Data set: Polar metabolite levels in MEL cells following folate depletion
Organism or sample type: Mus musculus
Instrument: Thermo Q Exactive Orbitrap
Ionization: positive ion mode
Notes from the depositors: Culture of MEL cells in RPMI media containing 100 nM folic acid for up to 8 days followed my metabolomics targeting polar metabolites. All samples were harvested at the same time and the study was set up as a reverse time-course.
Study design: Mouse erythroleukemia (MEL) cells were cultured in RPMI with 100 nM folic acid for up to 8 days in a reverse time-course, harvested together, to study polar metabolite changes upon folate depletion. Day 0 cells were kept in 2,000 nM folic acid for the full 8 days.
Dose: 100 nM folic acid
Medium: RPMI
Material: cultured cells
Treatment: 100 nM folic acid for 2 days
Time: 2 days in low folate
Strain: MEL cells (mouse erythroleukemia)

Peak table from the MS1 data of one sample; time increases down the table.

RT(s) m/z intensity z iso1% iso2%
103 798.633 8.8e5 - - -
103 664.526 8.8e5 - - -
103 675.542 8.1e5 - - -
103 650.474 7.3e5 1 40 -
103 279.158 7.2e5 - - -
103 78.503 7.1e5 - - -
103 464.430 6.2e5 - - -
103 714.505 5.8e5 - - -
103 803.597 5.7e5 - - -
103 82.951 5.6e5 - - -
103 85.846 5.3e5 - - -
103 78.391 4.8e5 - - -
103 702.539 4.8e5 - - -
103 75.389 4.7e5 - - -
103 85.622 4.5e5 - - -
103 676.456 3.8e5 - - -
103 801.581 3.8e5 - - -
103 389.111 2.6e5 1 12 -
103 438.404 2.6e5 - - -
103 540.448 2.3e5 - - -
103 393.258 2.0e5 - - -
103 432.368 1.9e5 - - -
103 414.321 1.9e5 - - -
103 85.733 1.9e5 - - -
103 368.315 1.8e5 - - -
103 460.398 1.6e5 - - -
103 334.310 1.6e5 - - -
103 314.268 1.5e5 - - -
103 291.193 1.5e5 - - -
103 422.383 3.6e5 - - -
103 417.357 3.3e5 1 41 -
103 370.331 1.6e5 - - -
104 444.308 8.8e5 1 21 -
104 352.320 7.7e5 1 22 -
104 336.325 6.7e5 1 24 -
104 83.067 6.3e5 - - -
104 650.438 5.2e5 - - -
104 689.557 5.1e5 - - -
104 84.506 5.0e5 - - -
104 729.589 4.2e5 - - -
104 335.010 3.5e5 - - -
104 397.378 3.0e5 - - -
104 502.373 2.6e5 1 13 -
104 437.312 2.6e5 - - -
104 297.082 2.4e5 - - -
104 294.205 2.2e5 - - -
104 510.435 1.8e5 - - -
104 452.394 1.6e5 - - -
104 317.323 1.3e5 - - -
104 370.295 1.3e5 - - -
105 391.072 3.0e5 - - -
105 488.358 2.0e5 - - -
105 532.384 1.9e5 - - -
105 484.384 6.8e4 - - -
106 399.393 5.9e5 1 42 -
106 392.254 3.6e5 - - -
106 350.326 3.1e5 1 6 -
106 334.331 2.7e5 - - -
106 528.272 2.4e5 - - -
106 458.347 2.2e5 - - -
106 380.279 2.2e5 - - -
106 377.325 1.7e5 - - -
106 417.335 1.5e5 - - -
107 332.206 8.9e5 1 20 -
107 329.004 8.7e5 - - -
107 583.323 8.0e5 - - -
107 324.216 4.0e5 - - -
107 550.350 3.7e5 - - -
107 586.273 3.6e5 - - -
107 394.352 3.3e5 1 9 -
107 331.001 3.2e5 - - -
107 378.265 2.3e5 - - -
107 424.362 2.1e5 - - -
107 450.415 2.1e5 1 19 -
107 322.237 1.8e5 - - -
107 432.237 1.8e5 - - -
107 415.389 1.7e5 - - -
107 448.327 1.7e5 - - -
107 386.326 1.6e5 - - -
107 359.203 1.4e5 - - -
107 429.298 1.4e5 - - -
107 468.389 1.3e5 - - -
107 327.007 6.9e5 1 6 -
107 393.264 8.6e4 - - -
107 387.192 8.0e4 - - -
109 450.351 6.2e5 1 8 -
109 526.313 4.7e5 1 31 7
109 406.352 2.9e5 - - -
109 731.574 2.9e5 - - -
109 354.336 2.8e5 - - -
109 547.358 2.7e5 - - -
109 400.305 2.6e5 - - -
109 409.280 2.5e5 - - -
109 482.404 2.4e5 - - -
109 694.563 2.3e5 - - -
109 508.304 2.2e5 1 13 -
109 313.273 2.1e5 - - -
109 434.311 1.9e5 - - -
109 360.310 1.9e5 - - -
109 328.320 1.7e5 - - -
109 393.307 1.6e5 - - -
109 393.312 1.4e5 - - -
109 375.320 1.4e5 - - -
109 423.286 1.4e5 - - -
109 344.315 1.3e5 - - -
109 391.229 1.3e5 - - -
109 505.411 1.3e5 - - -
109 317.304 1.3e5 - - -
109 372.065 4.7e5 1 27 104
110 585.270 9.0e5 - - -
110 601.334 8.0e5 - - -
110 581.307 7.8e5 1 43 -
110 550.386 7.7e5 1 43 -
110 498.282 6.6e5 1 27 -
110 299.161 5.8e5 - - -
110 316.320 4.6e5 - - -
110 776.640 4.0e5 - - -
110 363.310 3.4e5 1 10 -
110 460.268 2.5e5 - - -
110 538.386 2.3e5 - - -
110 376.059 2.3e5 - - -
110 425.302 2.3e5 - - -
110 548.371 2.2e5 - - -
110 335.278 2.2e5 - - -
110 297.241 2.1e5 - - -
110 343.331 2.0e5 - - -
110 490.375 2.0e5 - - -
110 287.148 1.7e5 - - -
110 363.289 1.6e5 - - -
110 343.187 1.6e5 - - -
110 422.290 1.5e5 - - -
110 350.217 1.5e5 - - -
110 372.273 1.4e5 - - -
110 366.320 1.4e5 - - -
110 496.419 1.3e5 - - -
110 382.294 1.3e5 - - -
110 432.250 8.1e4 - - -
110 538.422 7.9e4 - - -
111 356.242 6.4e5 - - -
111 356.352 4.7e5 1 36 -
111 311.185 4.6e5 - - -
111 494.360 3.6e5 - - -
111 536.370 3.5e5 - - -
111 378.357 3.3e5 - - -
111 530.287 3.3e5 1 19 -
111 213.098 3.2e5 - - -
111 511.358 2.9e5 - - -
111 330.263 2.8e5 - - -
111 82.843 2.7e5 - - -
111 288.253 2.4e5 - - -
111 296.258 2.3e5 - - -
111 729.559 2.1e5 - - -
111 333.299 2.1e5 - - -
111 359.163 1.9e5 - - -
111 413.323 1.9e5 - - -
111 294.227 1.8e5 - - -
111 415.210 1.7e5 - - -
111 496.302 1.6e5 - - -
111 536.406 1.6e5 - - -
111 277.199 1.6e5 - - -
111 424.305 1.6e5 - - -
111 414.284 1.5e5 - - -
111 302.232 1.5e5 - - -
111 496.267 1.5e5 - - -
111 296.206 1.5e5 - - -
111 396.274 1.4e5 - - -
111 478.293 1.3e5 - - -
112 290.141 2.7e5 - - -
112 506.360 2.7e5 - - -
113 438.297 8.7e5 - - -
113 84.283 8.0e5 - - -
113 508.340 7.3e5 1 26 -
113 546.355 7.2e5 - - -
113 466.328 5.4e5 - - -
113 785.649 4.5e5 - - -
113 320.170 4.2e5 - - -
113 555.292 3.8e5 - - -
113 256.180 3.1e5 - - -
113 756.586 2.9e5 - - -
113 358.367 2.5e5 - - -
113 502.291 2.2e5 - - -
113 728.555 2.2e5 - - -
113 328.248 1.7e5 - - -
113 398.289 1.7e5 - - -
113 358.294 1.6e5 - - -
113 360.181 1.6e5 - - -
113 344.242 1.4e5 - - -
113 376.233 1.4e5 - - -
113 402.321 1.3e5 - - -
113 316.211 1.8e5 - - -
114 352.305 5.2e5 - - -
114 348.201 4.9e5 - - -
114 329.279 3.8e5 - - -
114 344.218 3.1e5 - - -
114 183.078 3.1e5 - - -
114 143.154 2.9e5 - - -
114 82.731 2.9e5 - - -
114 280.211 2.6e5 - - -
114 239.127 2.6e5 - - -
114 308.206 2.4e5 - - -
114 85.846 2.4e5 - - -
114 353.304 2.3e5 - - -
114 280.263 2.1e5 - - -
114 482.292 1.9e5 - - -
114 548.334 1.8e5 - - -
114 371.326 1.8e5 - - -
114 434.338 1.5e5 - - -
114 309.227 1.5e5 - - -
114 384.310 1.4e5 - - -
114 442.315 1.4e5 - - -
114 331.339 1.4e5 - - -
114 331.247 1.3e5 - - -
115 284.221 5.2e5 - - -
115 280.175 3.7e5 - - -
115 464.313 2.0e5 - - -
116 191.164 4.0e5 - - -
116 428.275 3.2e5 - - -
116 748.547 3.1e5 - - -
116 759.604 3.1e5 - - -
116 376.305 2.8e5 - - -
116 263.148 2.2e5 - - -
116 140.118 2.1e5 - - -
116 433.330 2.0e5 - - -
116 636.495 1.9e5 - - -
116 285.225 1.8e5 - - -
116 364.196 1.8e5 - - -
116 500.304 1.7e5 - - -
116 260.131 1.7e5 - - -
116 307.247 1.7e5 - - -
116 284.185 1.6e5 - - -
116 398.274 1.5e5 - - -
116 295.226 1.3e5 - - -
116 313.237 1.2e5 - - -
116 452.312 1.2e5 - - -
116 530.357 1.1e5 - - -
116 300.216 4.5e5 - - -
117 510.355 9.0e5 - - -
117 518.321 7.3e5 1 32 -
117 225.196 6.6e5 - - -
117 234.133 5.1e5 - - -
117 330.336 4.9e5 - - -
117 192.138 4.9e5 - - -
117 258.242 3.7e5 - - -
117 214.180 3.6e5 - - -
117 542.323 3.5e5 1 19 -
117 481.311 3.5e5 - - -
117 276.138 3.0e5 - - -
117 608.385 2.8e5 - - -
117 466.292 2.8e5 - - -
117 452.276 2.7e5 1 21 -
117 584.327 2.1e5 - - -
117 465.434 2.1e5 - - -
117 270.206 2.0e5 - - -
117 255.158 2.0e5 - - -
117 254.211 2.0e5 - - -
117 266.196 1.9e5 - - -
117 332.279 1.8e5 - - -
117 454.328 1.8e5 - - -
117 317.279 1.8e5 - - -
117 471.307 1.7e5 - - -
117 315.264 1.6e5 - - -
117 324.274 1.6e5 - - -
117 534.295 1.6e5 - - -
117 317.189 1.6e5 - - -
117 538.350 1.6e5 - - -
117 495.363 1.4e5 - - -
117 526.292 1.3e5 - - -
117 294.242 1.3e5 - - -
117 300.201 1.3e5 - - -
117 365.301 1.3e5 - - -
117 334.222 1.3e5 - - -
117 269.210 1.3e5 - - -
117 262.164 4.6e5 - - -
117 397.270 4.5e5 - - -
117 517.330 3.3e5 - - -
117 329.315 2.5e5 - - -
117 464.283 2.2e5 1 23 -
117 296.243 1.8e5 - - -
117 467.332 1.7e5 - - -
117 290.196 1.3e5 - - -
117 360.201 6.9e4 - - -
119 564.358 4.1e5 - - -
119 195.174 3.8e5 - - -
119 736.575 3.3e5 - - -
119 729.590 2.8e5 - - -
119 440.313 2.8e5 - - -
119 762.527 2.7e5 - - -
119 816.639 2.6e5 - - -
119 504.342 2.5e5 - - -
119 200.164 2.5e5 - - -
119 213.185 2.4e5 - - -
119 499.348 2.4e5 - - -
119 821.622 2.3e5 - - -
119 516.305 2.0e5 - - -
119 258.206 1.9e5 - - -
119 304.248 1.5e5 - - -
119 344.206 1.4e5 - - -
119 439.301 1.4e5 - - -
119 303.300 1.4e5 - - -
119 362.326 1.3e5 - - -
120 212.201 4.5e5 - - -
120 552.329 2.1e5 - - -
120 259.237 1.6e5 - - -
120 256.190 1.3e5 - - -
120 522.321 1.0e5 - - -
120 318.191 1.4e5 - - -
121 282.278 6.1e5 1 22 -
121 204.105 5.0e5 - - -
121 352.196 2.7e5 - - -
121 483.327 2.5e5 - - -
121 265.190 2.0e5 - - -
121 116.053 1.7e5 - - -
121 303.264 1.6e5 - - -
121 82.731 1.6e5 - - -
121 348.274 1.1e5 - - -
122 261.253 7.5e5 1 23 -
122 275.148 2.5e5 - - -
122 268.175 2.3e5 - - -
122 302.279 1.4e5 - - -
123 432.279 9.1e5 1 21 -
123 257.222 7.7e5 1 16 -
123 512.334 7.2e5 - - -
123 476.306 7.1e5 1 27 -
123 298.273 6.4e5 - - -
123 242.174 6.2e5 - - -
123 814.685 6.0e5 - - -
123 82.955 4.4e5 - - -
123 324.164 4.3e5 - - -
123 287.232 3.0e5 - - -
123 237.169 2.9e5 - - -
123 198.185 2.8e5 - - -
123 240.143 2.7e5 - - -
123 217.191 2.7e5 - - -
123 790.621 2.4e5 - - -
123 810.524 2.2e5 - - -
123 510.318 1.9e5 - - -
123 274.273 1.8e5 - - -
123 902.572 1.8e5 - - -
123 274.201 1.6e5 - - -
123 338.217 1.5e5 - - -
123 85.846 1.4e5 - - -
123 460.311 1.4e5 - - -
123 306.190 1.1e5 - - -
123 303.173 1.1e5 - - -
123 280.138 5.3e5 1 6 -
123 432.310 3.9e5 1 17 -
124 181.170 7.6e5 - - -
124 343.295 6.3e5 1 23 -
124 440.276 5.6e5 1 25 -
124 172.133 5.3e5 - - -
124 240.123 4.0e5 - - -
124 263.112 3.9e5 - - -
124 102.128 3.8e5 - - -
124 371.228 3.5e5 - - -
124 208.169 2.6e5 - - -
124 761.616 2.4e5 - - -
124 294.190 2.3e5 - - -
124 120.081 2.0e5 - - -
124 199.180 1.9e5 - - -
124 269.222 1.6e5 - - -
124 756.587 1.6e5 - - -
124 183.101 1.5e5 - - -
124 691.508 1.5e5 - - -
124 317.287 1.3e5 - - -
124 322.185 1.3e5 - - -
124 310.200 1.3e5 - - -
124 353.047 1.2e5 - - -
124 256.175 1.1e5 - - -
125 285.180 4.7e5 1 8 -
125 495.378 2.0e5 - - -
125 467.347 1.5e5 - - -
126 258.133 9.0e5 1 18 -
126 450.320 4.8e5 1 32 -
126 350.210 3.2e5 1 10 -
126 231.122 3.2e5 - - -
126 286.273 3.1e5 1 7 -
126 305.152 2.6e5 - - -
126 513.337 2.1e5 - - -
126 282.190 2.1e5 - - -
126 414.299 2.1e5 1 15 -
126 254.159 2.0e5 - - -
126 771.570 2.0e5 - - -
126 677.492 2.0e5 - - -
126 822.633 1.7e5 - - -
126 350.180 1.4e5 - - -
126 266.172 1.3e5 - - -
126 310.185 1.1e5 - - -
126 296.170 1.3e5 - - -
127 238.201 6.1e5 - - -
127 203.139 2.5e5 - - -
127 279.170 2.0e5 - - -
127 412.245 1.8e5 - - -
127 728.556 1.6e5 - - -
127 258.115 1.5e5 - - -
127 254.175 1.0e5 - - -
127 531.291 9.2e4 - - -
127 336.310 9.0e4 - - -
127 260.131 1.6e5 - - -
129 273.253 9.1e5 1 15 -
129 237.196 3.3e5 - - -
